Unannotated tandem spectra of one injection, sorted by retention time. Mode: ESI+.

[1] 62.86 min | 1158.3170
355.1223:100.0
445.1537:83.9
1140.2108:82.5
371.0412:73.1
429.1667:39.7
341.0251:31.7
1141.4697:28.5
280.9861:27.9
267.0150:27.6
503.2004:26.0
1081.4684:23.0
519.3468:22.6
1097.9954:21.2
845.8325:15.6
1113.0095:14.8
837.7341:14.7
809.7526:14.3
1084.0996:14.1
1112.0699:13.8
996.6267:13.1
835.9014:12.7
1126.0905:11.6

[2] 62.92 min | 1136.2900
653.6362:100.0
884.2212:98.1
283.2411:91.6
725.0108:88.9
902.2742:87.5
317.1210:82.2
232.7877:79.6
517.1990:79.1
990.4000:78.9
375.2047:77.8
593.5663:75.4
836.5460:73.1
130.0626:72.8
209.0280:69.2
261.9935:68.1

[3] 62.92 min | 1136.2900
431.1836:100.0
447.2379:96.9
374.1228:79.5
357.2296:75.4
448.2199:73.8
356.1011:61.0
343.1675:60.4
355.0906:58.0
345.1083:54.7
449.1639:50.6
432.1651:47.3
1118.2152:47.3
373.0702:44.9
446.1598:43.5
450.1559:43.4
430.2635:39.5
372.2636:37.8
445.1774:35.1
281.0566:32.9
433.2100:32.3
342.0791:31.7
269.0263:31.0

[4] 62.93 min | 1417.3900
1239.8153:100.0
826.6278:98.2
899.2261:77.1
467.3937:50.1
1063.9866:42.2
1401.5181:36.4
1387.2112:32.4
871.6162:31.7

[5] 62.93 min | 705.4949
327.0765:100.0
453.2167:78.6
579.3567:37.7
705.4967:8.5
184.0722:5.1

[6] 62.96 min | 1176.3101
1158.0894:100.0
1159.1898:58.4
835.6884:58.1
430.1604:45.3
1088.7729:38.5
627.6788:31.6
1113.2235:31.1
737.5673:30.3
549.3560:29.3
1119.3536:28.4
860.8018:26.7
1014.9890:26.2
937.0754:26.0
798.6285:25.9
429.0609:25.9
1144.0178:25.2
834.8903:25.1
1020.7554:24.9
1090.4211:24.8
847.8289:24.5
812.5549:23.8
355.1364:23.8

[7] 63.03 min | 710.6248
665.5463:100.0
664.6511:14.4
609.2725:6.1
692.6505:6.1
693.6832:5.9
577.6570:5.7
439.4976:5.7
647.6464:5.6
549.5436:4.9
438.4608:4.3
666.3453:3.0
586.7554:2.9
410.4777:2.8
311.3818:2.4

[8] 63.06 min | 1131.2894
371.1238:100.0
355.1143:74.1
445.1675:55.6
429.1764:52.5
447.1721:44.3
357.0984:42.6
341.0347:42.0
446.1298:40.3
372.1208:38.8
281.1287:37.4
373.2015:33.8
356.0739:31.9
266.9964:31.2
431.1582:23.9
430.1656:23.8
519.2660:18.2
325.0529:16.1
343.0052:14.6
327.1128:14.2
282.0300:13.9
283.1658:13.2
342.0737:12.4

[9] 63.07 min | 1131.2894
355.0630:100.0
371.1629:84.9
445.1857:66.4
341.0139:63.5
429.0840:54.5
356.0976:38.5
430.1628:37.3
372.1862:35.7
266.9706:35.6
446.1724:33.3
342.0415:31.4
281.0727:24.9
504.1466:23.1
503.1959:18.1
520.2734:16.9
325.0538:14.8
519.2040:10.9
268.0529:10.6
327.0080:10.2
251.0085:9.4
282.0450:7.5
326.0018:6.0

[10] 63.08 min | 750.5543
579.3568:100.0
453.2168:85.6
705.4966:66.4
184.0723:60.7
327.0766:42.0
185.0759:13.2
626.5801:9.2
146.9810:6.8
186.0767:4.5
124.9991:3.7
465.2330:2.2

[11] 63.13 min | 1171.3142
1114.0908:100.0
1112.9944:84.7
1097.6591:66.2
838.7272:63.4
815.7969:58.7
810.9744:57.5
1041.0342:48.3
1072.1259:46.1
921.0444:44.3
924.8180:39.2
1155.1433:38.1
952.9943:35.4
1068.0809:34.7
561.6298:34.3
1011.0183:33.8
1116.1082:32.5
902.0186:30.9
630.6307:27.6
597.5390:25.2
544.4352:24.5
1015.8590:23.2
959.8546:23.2

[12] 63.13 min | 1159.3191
445.1332:100.0
446.0895:99.3
355.2710:70.7
935.9620:62.5
1031.2998:58.0
281.0773:56.2
429.0963:56.2
373.2434:54.4
809.2629:52.0
902.5250:43.2
371.1222:42.0
1025.0637:40.1
772.9512:39.7
282.9717:38.9
416.0018:38.9
836.8175:37.7
250.9105:36.2
784.6152:33.6
1061.9287:33.4
880.6863:33.0
875.6493:32.2
1142.8156:31.8

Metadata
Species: Mus musculus
Mass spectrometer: LTQ Orbitrap Velos
Time: 1 days
Method: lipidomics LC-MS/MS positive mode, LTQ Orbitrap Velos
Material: lung
Study: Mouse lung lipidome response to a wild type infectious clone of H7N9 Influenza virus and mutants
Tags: omics, lipidomics, H7N9
Accession: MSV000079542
